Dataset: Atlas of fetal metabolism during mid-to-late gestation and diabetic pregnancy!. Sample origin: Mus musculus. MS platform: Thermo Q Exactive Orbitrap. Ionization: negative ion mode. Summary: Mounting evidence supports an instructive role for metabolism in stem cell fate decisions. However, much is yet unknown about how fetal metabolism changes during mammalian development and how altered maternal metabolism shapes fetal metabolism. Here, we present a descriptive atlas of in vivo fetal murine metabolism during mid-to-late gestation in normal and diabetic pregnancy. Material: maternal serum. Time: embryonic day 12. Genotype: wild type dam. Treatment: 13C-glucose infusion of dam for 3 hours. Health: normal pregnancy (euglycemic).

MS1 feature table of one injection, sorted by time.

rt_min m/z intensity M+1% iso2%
10.52 412.829 2.1e4 - -
10.52 114.935 1.8e4 - -
10.52 356.831 1.8e4 - -
10.52 236.172 1.7e4 - -
10.52 216.872 1.7e4 - -
10.52 170.081 1.7e4 - -
10.52 261.149 1.6e4 - -
10.52 645.911 1.5e4 - -
10.52 156.925 1.4e4 - -
10.52 150.000 1.2e4 - -
10.52 180.065 1.2e4 - -
10.52 141.054 1.0e4 - -
10.57 96.949 1.5e5 - -
10.57 152.916 7.1e4 - -
10.57 258.991 5.4e4 - -
10.57 472.780 3.2e4 - -
10.57 120.936 1.8e4 - -
10.57 218.884 1.7e4 - -
10.57 160.023 1.3e4 - -
10.57 145.085 1.2e4 - -
10.57 310.042 1.2e4 - -
10.57 354.827 1.2e4 - -
10.57 155.106 1.1e4 - -
10.57 142.995 1.1e4 - -
10.57 126.029 1.0e4 - -
10.63 175.014 2.8e5 - -
10.63 130.021 2.0e5 14 -
10.63 176.018 1.1e5 18 -
10.63 190.946 9.8e4 - -
10.63 131.024 6.8e4 - -
10.63 113.014 6.5e4 - -
10.63 184.967 4.3e4 - -
10.63 201.075 1.4e4 - -
10.63 128.070 1.3e4 - -
10.63 183.101 1.3e4 - -
10.63 124.039 1.2e4 - -
10.63 434.835 1.1e4 - -
10.63 135.065 9.8e3 - -
10.69 191.008 3.0e5 - -
10.69 191.090 2.1e5 23 13
10.69 85.028 1.4e5 - -
10.69 191.025 1.4e5 - -
10.69 191.005 1.1e5 - -
10.69 293.996 1.0e5 18 78
10.69 310.955 9.6e4 - -
10.69 408.922 9.1e4 - -
10.69 191.035 7.2e4 - -
10.69 191.032 6.4e4 - -
10.69 371.973 5.6e4 - -
10.69 291.996 4.7e4 - -
10.69 145.122 3.8e4 - -
10.69 332.937 3.6e4 - -
10.69 326.933 3.4e4 - -
10.69 86.031 2.8e4 - -
10.69 312.953 1.7e4 - -
10.69 312.942 1.6e4 - -
10.69 110.023 1.5e4 - -
10.69 125.023 1.2e4 - -
10.69 169.121 1.1e4 - -
10.69 155.070 1.0e4 - -
10.74 112.010 2.8e5 - -
10.74 87.007 2.4e5 - -
10.74 372.969 2.1e5 24 13
10.74 192.031 7.6e4 - -
10.74 191.951 7.5e4 - -
10.74 217.014 6.9e4 - -
10.74 192.029 5.2e4 - -
10.74 126.987 4.8e4 - -
10.74 192.954 4.2e4 - -
10.74 326.942 4.2e4 - -
10.74 332.948 4.0e4 - -
10.74 114.017 4.0e4 - -
10.74 88.010 3.8e4 - -
10.74 191.990 3.4e4 - -
10.74 215.989 3.0e4 - -
10.74 168.998 2.7e4 - -
10.74 234.008 2.3e4 - -
10.74 114.995 2.0e4 - -
10.74 408.943 1.9e4 - -
10.74 148.060 1.7e4 - -
10.74 348.923 1.5e4 - -
10.74 163.060 1.4e4 - -
10.74 116.905 1.4e4 - -
10.74 171.076 1.3e4 - -
10.74 141.090 1.3e4 - -
10.74 167.052 1.1e4 - -
10.74 113.034 8.8e3 - -
10.80 405.027 2.5e5 42 29
10.80 191.086 1.6e5 - -
10.80 405.014 1.3e5 - -
10.80 246.976 9.6e4 25 -
10.80 175.023 8.4e4 - -
10.80 182.897 8.3e4 - -
10.80 190.998 7.1e4 - -
10.80 190.981 6.9e4 - -
10.80 191.057 5.2e4 - -
10.80 426.996 4.8e4 - -
10.80 408.037 3.8e4 - -
10.80 228.974 3.6e4 - -
10.80 427.996 3.6e4 - -
10.80 427.009 3.4e4 - -
10.80 597.041 3.1e4 - -
10.80 420.990 3.1e4 - -
10.80 95.005 2.7e4 - -
10.80 232.987 2.6e4 - -
10.80 184.894 2.5e4 - -
10.80 250.985 2.3e4 - -
10.80 429.002 2.2e4 - -
10.80 228.965 2.0e4 - -
10.80 428.012 1.9e4 - -
10.80 524.974 1.9e4 - -
10.80 191.985 1.8e4 - -
10.80 408.024 1.7e4 - -
10.80 157.060 1.7e4 - -
10.80 169.086 1.6e4 - -
10.80 130.997 1.5e4 - -
10.80 226.953 1.4e4 - -
10.80 110.994 1.4e4 - -
10.80 239.999 1.4e4 - -
10.80 424.075 1.2e4 - -
10.85 310.977 1.1e5 20 47
10.85 252.981 9.8e4 23 -
10.85 189.123 6.2e4 - -
10.85 293.175 3.3e4 - -
10.85 169.011 2.5e4 - -
10.85 250.956 2.3e4 - -
10.85 402.106 2.1e4 - -
10.85 424.088 2.0e4 - -
10.85 408.954 1.6e4 - -
10.85 286.956 1.6e4 - -
10.85 216.010 1.5e4 - -
10.85 118.903 1.3e4 - -
10.85 448.978 1.2e4 - -
10.91 234.982 1.1e5 25 11
10.91 182.990 9.6e4 - -
10.91 94.991 6.5e4 - -
10.91 332.959 3.8e4 31 -
10.91 184.988 3.2e4 - -
10.91 268.958 3.2e4 - -
10.91 274.975 2.2e4 - -
10.91 318.952 1.7e4 - -
10.91 211.105 1.2e4 - -
10.91 269.248 1.1e4 - -
10.91 354.929 1.1e4 - -
10.91 386.180 8.8e3 - -
10.97 345.077 1.8e4 - -
10.97 367.059 1.2e4 - -
10.97 116.933 9.5e3 - -
11.02 131.081 9.8e4 - -
11.02 251.040 2.2e4 - -
11.02 189.072 1.6e4 - -
11.02 205.050 1.2e4 - -
11.02 271.021 9.0e3 - -
11.08 94.982 9.7e3 - -
11.20 94.991 7.9e4 - -
11.20 187.119 2.1e4 - -
11.20 185.028 1.8e4 - -
11.20 238.909 1.0e4 - -
11.20 75.993 8.7e3 - -
11.26 182.937 8.5e4 - -
11.26 216.927 3.0e4 - -
11.26 381.201 1.7e4 - -
11.26 134.924 8.6e3 - -
11.26 260.891 8.6e3 - -
11.26 198.916 8.4e3 - -
11.31 174.945 5.8e4 - -
11.31 182.986 4.8e4 - -
11.31 308.056 4.2e4 - -
11.31 279.072 3.3e4 - -
11.31 199.105 2.8e4 - -
11.31 180.951 1.8e4 - -
11.31 301.054 1.3e4 - -
11.37 159.112 9.6e4 7 -
11.37 243.095 1.8e4 - -
11.37 217.103 1.6e4 - -
11.37 233.081 1.6e4 - -
11.37 169.086 1.2e4 - -
11.37 299.052 1.2e4 - -
11.37 265.077 1.1e4 - -
11.43 238.869 3.9e4 - -
11.43 234.871 3.5e4 - -
11.43 162.892 3.4e4 - -
11.43 242.872 2.2e4 - -
11.43 159.892 2.2e4 - -
11.43 239.870 2.2e4 - -
11.43 160.891 2.2e4 - -
11.43 156.893 2.0e4 - -
11.43 164.894 1.5e4 - -
11.43 158.892 1.3e4 - -
11.48 118.950 6.6e4 - -
11.48 240.870 6.0e4 - -
11.48 237.870 3.6e4 - -
11.48 236.869 2.4e4 - -
11.48 248.022 1.8e4 - -
11.48 148.960 1.7e4 - -
11.48 236.920 1.5e4 - -
11.48 161.892 1.5e4 - -
11.48 194.951 1.4e4 - -
11.48 178.071 8.8e3 - -
11.48 262.906 8.0e3 - -
